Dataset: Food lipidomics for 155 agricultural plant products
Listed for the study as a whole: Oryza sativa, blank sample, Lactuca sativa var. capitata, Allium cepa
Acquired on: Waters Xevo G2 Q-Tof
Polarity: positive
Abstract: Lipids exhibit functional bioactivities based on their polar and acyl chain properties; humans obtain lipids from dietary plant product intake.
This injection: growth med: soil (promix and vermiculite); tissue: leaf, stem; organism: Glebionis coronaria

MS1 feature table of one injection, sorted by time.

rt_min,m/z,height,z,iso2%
6.78,581.463,7.4e2,-,-
6.78,756.550,5.6e2,-,-
6.78,595.488,4.5e2,-,-
6.78,575.501,4.3e2,-,-
6.78,715.529,3.2e2,-,-
6.78,690.499,1.5e3,-,-
6.78,893.548,1.0e3,-,-
6.78,909.524,3.4e2,-,-
6.79,661.605,9.7e2,-,-
6.79,697.485,6.4e2,-,-
6.79,649.642,5.2e2,-,-
6.79,111.093,5.2e2,-,-
6.79,767.655,3.7e2,-,-
6.79,699.584,3.4e2,-,-
6.79,673.482,3.3e2,-,-
6.79,1058.829,3.2e2,-,-
6.79,594.590,2.9e2,-,-
6.79,892.534,4.6e2,-,-
6.79,1448.970,4.5e2,-,-
6.79,855.531,4.0e2,-,-
6.79,678.654,3.6e2,-,-
6.79,1445.939,3.4e2,-,-
6.79,844.586,3.0e2,-,-
6.79,1467.984,2.9e2,-,-
6.80,759.575,1.0e3,-,-
6.80,190.960,6.9e2,-,-
6.80,537.508,4.8e2,-,-
6.80,1026.844,3.2e2,-,-
6.80,893.532,1.4e3,-,-
6.80,712.489,1.0e3,-,-
6.80,1057.783,7.8e2,-,-
6.80,169.136,6.4e2,-,-
6.80,781.557,6.1e2,-,-
6.80,1467.948,5.9e2,-,-
6.80,887.582,4.6e2,-,-
6.80,856.513,4.4e2,-,-
6.80,537.446,4.2e2,-,-
6.80,720.660,4.0e2,-,-
6.80,709.665,3.7e2,-,-
6.80,695.458,3.1e2,-,-
6.81,894.547,9.0e2,-,-
6.81,688.488,6.3e2,-,-
6.81,562.543,4.8e2,-,-
6.81,751.622,4.6e2,-,-
6.81,697.465,3.3e2,-,-
6.81,899.733,1.2e3,-,-
6.81,871.718,1.1e3,-,-
6.81,886.740,7.3e2,-,-
6.81,1058.804,6.1e2,-,-
6.81,756.556,6.0e2,-,-
6.81,857.544,5.7e2,-,-
6.81,785.550,5.4e2,-,-
6.81,129.103,3.4e2,-,-
6.82,1008.813,1.3e3,-,-
6.82,782.556,1.2e3,-,-
6.82,857.513,6.8e2,-,-
6.82,929.595,4.4e2,-,-
6.82,908.511,3.9e2,-,-
6.82,1014.777,3.2e2,-,-
6.82,1057.830,6.8e2,-,-
6.82,873.705,6.2e2,-,-
6.82,661.615,7.1e2,-,-
6.82,1010.827,6.1e2,-,-
6.82,537.514,4.4e2,-,-
6.82,858.701,2.9e2,-,-
6.83,562.530,1.2e3,-,-
6.83,1448.947,8.9e2,-,-
6.83,1467.022,6.4e2,-,-
6.83,1057.797,5.6e2,-,-
6.83,1079.861,5.2e2,-,-
6.83,874.597,4.0e2,-,-
6.83,858.529,3.9e2,-,-
6.83,1460.928,3.0e2,-,-
6.83,1466.997,1.1e3,-,-
6.83,892.543,7.0e2,-,-
6.83,766.645,5.1e2,-,-
6.83,713.489,4.4e2,-,-
6.83,338.340,3.5e2,-,-
6.83,1449.972,3.4e2,-,-
6.83,895.545,3.4e2,-,-
6.83,896.705,3.0e2,-,-
6.84,899.718,1.1e3,-,-
6.84,907.246,7.9e2,1,-
6.84,714.509,1.3e3,1,-
6.84,147.929,1.0e3,-,-
6.84,857.501,5.0e2,-,-
6.84,779.536,3.5e2,-,-
6.84,594.486,2.9e2,-,-
6.85,872.696,8.2e2,-,-
6.85,855.491,8.1e2,-,-
6.85,662.621,3.6e2,-,-
6.85,1470.932,3.0e2,-,-
6.86,552.526,1.0e3,-,-
6.86,1438.981,7.0e2,-,-
6.86,1470.963,6.0e2,-,-
6.86,691.511,5.1e2,1,-
6.86,661.608,4.8e2,-,-
6.86,900.533,4.1e2,-,-
6.86,673.480,3.3e2,-,-
6.87,781.539,3.8e2,-,-
6.87,392.282,3.0e2,-,-
6.88,906.254,6.2e2,-,-
6.88,1039.776,5.8e2,-,-
6.88,716.498,5.3e2,-,-
6.88,1078.875,4.0e2,-,-
6.88,766.631,3.8e2,-,-
6.88,1446.931,3.7e2,-,-
6.88,1040.798,2.9e2,-,-
6.88,1466.965,1.2e3,-,-
6.88,486.272,1.0e3,-,-
6.88,971.531,1.0e3,-,-
6.88,1447.970,9.4e2,-,-
6.88,1463.984,9.1e2,-,-
6.88,575.504,5.2e2,-,-
6.88,786.606,3.2e2,1,-
6.89,901.525,9.6e2,2,-
6.89,760.573,7.0e2,-,-
6.89,169.130,6.4e2,-,-
6.89,849.737,4.0e2,-,-
6.89,1011.777,3.7e2,-,-
6.91,784.544,7.3e2,-,-
6.91,429.369,6.3e2,-,-
6.91,886.613,6.0e2,-,-
6.91,413.804,4.6e2,-,-
6.91,552.419,3.8e2,-,-
6.92,586.548,9.6e2,-,-
6.92,722.700,4.3e2,-,-
6.92,904.548,3.2e2,-,-
6.92,886.703,3.0e2,-,-
6.93,899.743,8.7e2,1,-
6.93,586.561,8.1e2,-,-
6.93,759.583,7.0e2,-,-
6.93,1469.950,6.8e2,-,-
6.93,1448.968,6.4e2,-,-
6.93,892.540,6.2e2,-,-
6.93,716.521,6.0e2,-,-
6.93,874.584,4.7e2,-,-
6.93,975.798,4.5e2,-,-
6.93,907.524,4.0e2,-,-
6.93,1104.875,3.2e2,-,-
6.93,869.651,3.1e2,-,-
6.94,536.517,8.6e2,-,-
6.94,715.499,4.3e2,-,-
6.94,537.444,3.4e2,-,-
6.94,561.560,3.2e2,-,-
6.94,887.563,2.9e2,-,-
6.95,780.556,1.1e3,1,-
6.95,678.660,5.3e2,-,-
6.95,662.611,3.7e2,-,-
6.96,391.281,1.3e3,-,-
6.96,749.632,7.8e2,-,-
6.96,1011.866,4.9e2,1,-
6.96,886.740,1.0e3,-,-
6.96,519.510,7.1e2,-,-
6.96,778.541,6.4e2,1,-
6.96,895.552,5.4e2,1,-
6.96,885.549,4.1e2,-,-
6.96,1469.936,4.0e2,-,-
6.96,975.823,3.4e2,-,-
6.96,129.105,3.2e2,-,-
6.97,690.506,1.3e3,1,-
6.97,535.507,9.3e2,-,-
6.98,760.572,5.4e2,-,-
6.98,1060.830,5.4e2,-,-
6.98,887.757,4.6e2,-,-
6.98,519.518,3.8e2,-,-
6.98,510.519,3.2e2,-,-
6.98,712.479,1.2e3,-,-
6.98,149.023,8.1e2,-,-
6.98,636.621,4.9e2,-,-
6.98,1470.979,4.5e2,1,-
6.98,597.494,3.9e2,-,-
6.98,599.585,3.1e2,-,-
6.98,976.828,3.0e2,-,-
6.98,847.298,5.3e2,1,-
6.98,781.570,3.3e2,-,-
6.99,760.593,5.4e2,-,-
6.99,756.542,4.7e2,-,-
6.99,656.606,3.7e2,-,-
6.99,1051.881,3.3e2,-,-
6.99,665.627,3.2e2,-,-
6.99,695.473,3.1e2,-,-
6.99,188.958,6.5e2,-,-
6.99,786.601,5.8e2,-,-
6.99,784.587,5.3e2,-,-
6.99,870.714,5.0e2,-,-
6.99,907.551,4.8e2,-,-
6.99,1449.995,4.5e2,-,-
6.99,553.442,4.3e2,-,-
6.99,808.688,3.9e2,-,-
7.00,409.386,6.4e2,-,-
7.00,884.702,6.3e2,-,-
7.00,446.366,4.9e2,-,-
7.00,874.587,3.7e2,-,-
7.00,691.523,3.5e2,-,-
7.00,697.488,3.1e2,-,-
7.00,714.508,1.3e3,-,-
7.00,445.371,7.3e2,-,-
7.00,575.502,5.7e2,-,-
7.00,551.426,4.7e2,-,-
7.00,493.497,3.9e2,-,-
7.00,413.797,3.6e2,-,-
7.00,167.034,3.5e2,-,-
7.01,190.957,6.4e2,-,-
7.01,870.682,6.6e2,1,-
7.01,129.100,4.5e2,-,-
7.01,908.534,4.4e2,-,-
7.01,582.464,3.6e2,-,-
7.01,763.691,3.6e2,-,-
7.01,510.532,2.9e2,-,-
7.02,1010.860,1.1e3,-,-
7.02,655.571,5.6e2,-,-
7.02,823.711,3.1e2,-,-
7.02,784.561,7.1e2,-,-
7.02,808.555,4.7e2,-,-
7.02,677.664,4.7e2,-,-
7.02,716.526,4.6e2,1,-
7.02,1471.937,3.2e2,-,-
7.03,747.604,8.5e2,-,-
7.03,899.726,5.9e2,-,-
7.03,786.611,5.4e2,-,-
7.03,596.482,4.7e2,-,-
7.05,596.492,4.9e2,-,-
7.05,1052.874,4.3e2,-,-
7.06,942.648,1.4e3,1,-
7.06,621.597,5.3e2,-,-
7.06,1448.945,5.3e2,-,-
7.06,691.514,4.8e2,1,-
7.06,1451.975,4.8e2,-,-
7.06,747.569,4.7e2,-,-
7.06,890.703,4.6e2,-,-
7.06,1052.854,4.0e2,1,-
7.06,111.089,3.8e2,-,-
7.06,553.447,3.7e2,-,-
7.07,170.131,9.2e2,-,-
7.07,149.028,4.3e2,-,-
7.07,634.602,3.4e2,-,-
7.08,888.762,1.0e3,1,-
7.08,826.674,9.3e2,-,-
7.08,1015.808,8.5e2,-,-
7.08,551.422,5.8e2,-,-
7.08,856.714,5.7e2,-,-
7.08,893.514,5.4e2,-,-
7.08,561.556,4.9e2,-,-
7.08,568.425,4.0e2,-,-
7.08,697.477,3.8e2,-,-
7.08,203.181,3.5e2,-,-
7.09,840.679,1.4e3,-,-
7.09,928.743,1.3e3,-,-
7.09,620.604,1.2e3,-,-
7.09,882.704,1.1e3,1,53
7.09,817.604,1.1e3,1,-
7.09,856.680,7.8e2,-,-
7.09,1449.988,7.7e2,-,-
7.09,1450.972,7.3e2,-,-
7.09,929.729,6.6e2,-,-
7.09,237.115,6.6e2,-,-
7.09,1464.025,4.4e2,-,-
7.09,1054.888,3.5e2,-,-
7.09,827.664,3.4e2,-,-
7.10,190.960,7.6e2,-,-
7.10,888.781,6.5e2,-,-
7.10,217.193,6.5e2,-,-
7.10,397.385,5.3e2,-,-
7.10,237.111,4.9e2,-,-
7.10,1440.985,4.1e2,-,-
7.10,777.617,3.9e2,-,-
7.10,898.563,3.8e2,-,-
7.10,786.594,3.8e2,-,-
7.10,900.738,3.7e2,-,-
7.11,603.451,7.1e2,-,-
7.11,1038.867,4.5e2,-,-
7.11,784.536,3.7e2,-,-
7.13,873.575,1.0e3,-,-
7.13,205.192,6.6e2,-,-
7.13,650.623,6.2e2,-,-
7.13,445.357,5.6e2,-,-
7.13,700.597,5.6e2,-,-
7.13,942.689,5.4e2,-,-
7.13,177.166,5.1e2,-,-
7.13,688.499,5.1e2,-,-
7.13,191.178,4.9e2,-,-
7.13,603.602,4.7e2,-,-
7.13,1448.970,4.6e2,-,-
7.13,689.500,3.7e2,-,-
7.13,395.368,3.1e2,-,-
7.13,219.207,2.9e2,-,-
7.14,191.106,1.3e3,-,-
7.14,650.646,7.0e2,-,-
7.14,149.134,6.2e2,-,-
7.14,695.462,5.7e2,-,-
7.14,151.075,5.6e2,-,-
7.14,429.375,5.6e2,-,-
7.14,804.711,5.5e2,-,-
7.14,535.364,4.1e2,-,-
7.14,781.550,4.1e2,-,-
7.14,601.515,3.7e2,-,-
7.14,598.584,3.1e2,-,-
7.14,111.093,2.9e2,-,-
7.16,1462.968,8.2e2,-,-
7.16,561.550,6.8e2,-,-
7.16,756.552,5.8e2,-,-
7.16,713.489,5.8e2,-,-
7.16,1450.993,5.8e2,-,-
7.16,601.585,5.7e2,-,-
7.16,279.157,5.4e2,-,-
7.16,809.685,4.1e2,-,-
7.16,465.376,3.6e2,-,-
7.16,765.620,3.1e2,-,-
7.18,931.758,1.0e3,-,-
7.18,677.659,5.5e2,-,-
7.18,1080.885,5.3e2,1,-
7.20,690.516,1.4e3,-,-
7.20,782.577,7.7e2,-,-
7.20,712.504,6.8e2,-,-
7.21,889.539,3.0e2,-,-
7.21,766.641,1.3e3,1,-
7.21,902.032,1.1e3,1,-
7.21,870.696,6.3e2,1,-
7.21,900.533,6.2e2,2,-
7.21,784.569,5.0e2,-,-
7.21,783.563,4.9e2,-,-
7.21,169.129,4.0e2,-,-
7.21,621.607,3.3e2,-,-
7.21,1063.867,3.2e2,-,-
7.21,1469.949,3.1e2,-,-
7.22,636.628,1.0e3,1,-
7.22,780.548,6.8e2,-,-
7.23,537.439,1.1e3,-,-
7.23,580.568,9.0e2,-,-
7.23,908.531,3.9e2,-,-
7.23,118.086,3.0e2,-,-
7.24,915.549,4.2e2,-,-
7.24,1471.975,4.1e2,-,-
7.24,899.732,4.0e2,-,-
7.24,575.535,4.0e2,-,-
7.24,671.461,3.2e2,-,-
7.24,690.502,1.0e3,-,-
7.24,890.556,4.8e2,-,-
7.24,820.602,3.9e2,-,-
7.24,781.580,3.0e2,-,-
7.25,188.959,6.5e2,-,-
7.25,941.646,5.3e2,-,-
7.25,543.496,4.6e2,-,-
7.25,688.506,3.9e2,-,-
7.25,427.378,3.3e2,-,-
7.25,840.707,1.2e3,-,-
7.25,878.733,7.3e2,1,-
7.25,1450.005,6.0e2,-,-
7.25,621.617,5.0e2,-,-
7.26,699.683,7.0e2,-,-
7.26,653.407,7.0e2,-,-
7.26,736.683,6.7e2,-,-
7.26,663.631,4.9e2,-,-
7.26,599.505,3.9e2,-,-
7.26,890.071,3.2e2,-,-
7.27,169.137,5.8e2,-,-
7.27,750.619,5.1e2,-,-
7.27,1062.859,4.6e2,-,-
7.28,170.128,1.1e3,-,-
7.28,981.303,7.2e2,-,-
7.28,980.280,7.1e2,-,-
7.28,169.133,7.0e2,-,-
7.28,651.397,6.8e2,-,-
7.28,691.504,4.2e2,-,-
7.28,841.698,3.6e2,-,-
7.28,561.567,3.1e2,-,-
7.28,602.587,2.9e2,-,-
7.28,391.285,1.3e3,-,-
7.28,715.510,6.2e2,-,-
7.28,760.567,5.4e2,-,-
7.28,1449.962,5.2e2,-,-
7.28,1470.055,3.6e2,-,-
7.28,842.716,3.4e2,-,-
7.28,125.108,3.1e2,-,-
7.28,543.485,4.7e2,-,-
7.28,1471.980,4.6e2,1,-
7.28,1081.939,2.9e2,-,-
7.29,873.590,9.3e2,-,-
7.29,601.595,6.6e2,-,-
7.29,907.501,4.4e2,-,-
7.29,864.632,3.9e2,-,-
7.29,783.580,3.7e2,-,-
7.29,391.289,1.1e3,-,-
7.29,892.739,6.4e2,-,-
7.29,430.378,4.7e2,-,-
7.29,901.747,4.1e2,-,-
7.29,896.528,4.0e2,-,-
7.29,719.461,4.0e2,-,-
7.30,867.718,8.8e2,-,-
7.30,716.512,6.7e2,-,-
7.30,580.571,6.0e2,-,-
7.30,895.542,5.8e2,-,-
7.30,637.626,4.4e2,-,-
7.30,580.460,4.0e2,-,-
7.30,565.558,3.7e2,-,-
7.30,757.556,6.3e2,-,-
7.30,1039.915,4.8e2,-,-
7.30,620.619,4.3e2,-,-
7.30,1471.021,4.1e2,-,-
